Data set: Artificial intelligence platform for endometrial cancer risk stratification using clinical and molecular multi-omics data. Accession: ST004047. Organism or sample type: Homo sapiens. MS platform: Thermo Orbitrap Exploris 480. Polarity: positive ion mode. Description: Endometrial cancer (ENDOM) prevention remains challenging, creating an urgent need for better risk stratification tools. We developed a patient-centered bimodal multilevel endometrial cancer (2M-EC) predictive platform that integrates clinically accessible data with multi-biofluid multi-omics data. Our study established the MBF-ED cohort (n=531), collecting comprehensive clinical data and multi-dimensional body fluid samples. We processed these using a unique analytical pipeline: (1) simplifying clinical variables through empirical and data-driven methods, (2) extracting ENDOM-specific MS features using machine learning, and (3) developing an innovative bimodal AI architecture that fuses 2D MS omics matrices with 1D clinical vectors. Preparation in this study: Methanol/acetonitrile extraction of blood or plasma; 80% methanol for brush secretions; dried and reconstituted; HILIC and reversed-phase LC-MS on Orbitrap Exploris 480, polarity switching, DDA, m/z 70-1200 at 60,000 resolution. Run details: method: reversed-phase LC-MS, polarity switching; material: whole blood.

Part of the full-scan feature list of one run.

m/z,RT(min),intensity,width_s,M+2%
132.958,2.99,1.5e6,48,-
70.013,3.03,3.5e6,11,-
104.992,3.03,2.1e6,5,-
225.043,3.03,5.7e5,76,-
72.937,3.03,4.2e5,26,-
290.948,3.04,7.9e5,56,-
278.954,3.09,4.9e5,54,-
82.537,3.11,1.3e6,11,-
70.013,3.13,3.2e6,5,-
82.537,3.25,1.9e6,6,-
333.023,3.25,4.3e5,7,-
691.011,3.26,4.2e5,80,-
177.981,3.30,4.6e5,146,-
91.054,3.31,4.3e5,7,-
308.085,3.32,9.8e5,5,-
324.059,3.33,6.0e5,6,-
70.013,3.34,4.2e6,7,-
82.537,3.34,2.8e6,5,-
88.023,3.34,2.7e6,13,-
244.154,3.35,6.3e5,5,-
143.995,3.35,4.2e5,13,-
124.024,3.36,3.6e6,15,-
157.083,3.36,5.6e5,13,-
159.970,3.36,4.1e5,137,-
71.029,3.37,3.8e6,31,-
175.985,3.39,9.8e5,187,-
156.978,3.39,5.3e5,44,-
300.024,3.39,5.3e5,98,-
407.050,3.41,4.4e5,13,-
399.235,3.41,4.1e5,5,-
81.014,3.42,4.3e5,13,-
82.065,3.42,4.1e5,141,-
117.057,3.43,9.6e5,4,-
270.061,3.43,7.4e5,15,-
71.530,3.43,5.5e5,23,-
80.034,3.43,5.0e5,13,-
419.043,3.43,4.9e5,11,-
265.035,3.44,9.6e5,7,-
792.136,3.44,7.3e5,5,-
511.986,3.44,5.3e5,6,-
96.006,3.44,5.0e5,4,-
814.117,3.44,4.9e5,5,-
776.166,3.44,4.5e5,4,-
512.237,3.44,4.4e5,5,-
136.062,3.44,4.4e5,13,-
287.088,3.45,5.8e6,13,15
130.159,3.45,5.6e6,5,-
132.081,3.45,5.5e6,5,-
261.055,3.45,4.5e6,7,-
431.156,3.45,3.8e6,4,15
243.053,3.45,2.5e6,5,-
319.037,3.45,2.3e6,13,27
325.047,3.45,2.0e6,15,-
143.073,3.45,2.0e6,5,-
189.068,3.45,1.8e6,5,-
463.106,3.45,1.6e6,4,-
142.065,3.45,1.5e6,5,-
210.053,3.45,1.5e6,5,-
635.246,3.45,1.5e6,4,-
651.223,3.45,1.4e6,4,-
91.054,3.45,1.3e6,5,-
117.057,3.45,1.3e6,5,-
636.248,3.45,1.1e6,3,-
485.087,3.45,1.1e6,3,-
409.186,3.45,9.6e5,3,-
754.188,3.45,9.2e5,3,-
606.056,3.45,8.7e5,13,-
279.066,3.45,8.4e5,7,-
695.187,3.45,8.0e5,3,-
284.071,3.45,8.0e5,10,-
206.094,3.45,7.5e5,5,-
79.520,3.45,6.9e5,19,-
689.170,3.45,6.8e5,4,-
379.111,3.45,5.7e5,7,-
491.178,3.45,5.4e5,4,-
305.098,3.45,4.8e5,5,-
199.001,3.45,4.2e5,10,-
173.985,3.46,4.9e6,100,-
118.123,3.46,4.0e6,15,-
550.099,3.46,3.6e6,7,6
160.076,3.46,2.5e6,5,-
469.116,3.46,2.3e6,4,-
572.081,3.46,1.8e6,7,-
130.065,3.46,1.6e6,5,-
115.054,3.46,1.4e6,4,-
309.070,3.46,1.3e6,15,-
395.089,3.46,1.2e6,5,-
453.138,3.46,1.2e6,5,-
341.020,3.46,1.0e6,7,-
357.129,3.46,9.6e5,5,-
87.004,3.46,7.5e5,17,-
403.066,3.46,7.2e5,28,-
475.133,3.46,6.7e5,5,-
83.038,3.46,5.3e5,17,-
228.076,3.46,5.3e5,4,-
673.203,3.46,4.2e5,4,-
373.108,3.47,2.5e6,5,-
126.091,3.47,2.4e6,2,-
80.050,3.47,2.2e6,34,-
243.044,3.47,6.9e5,14,-
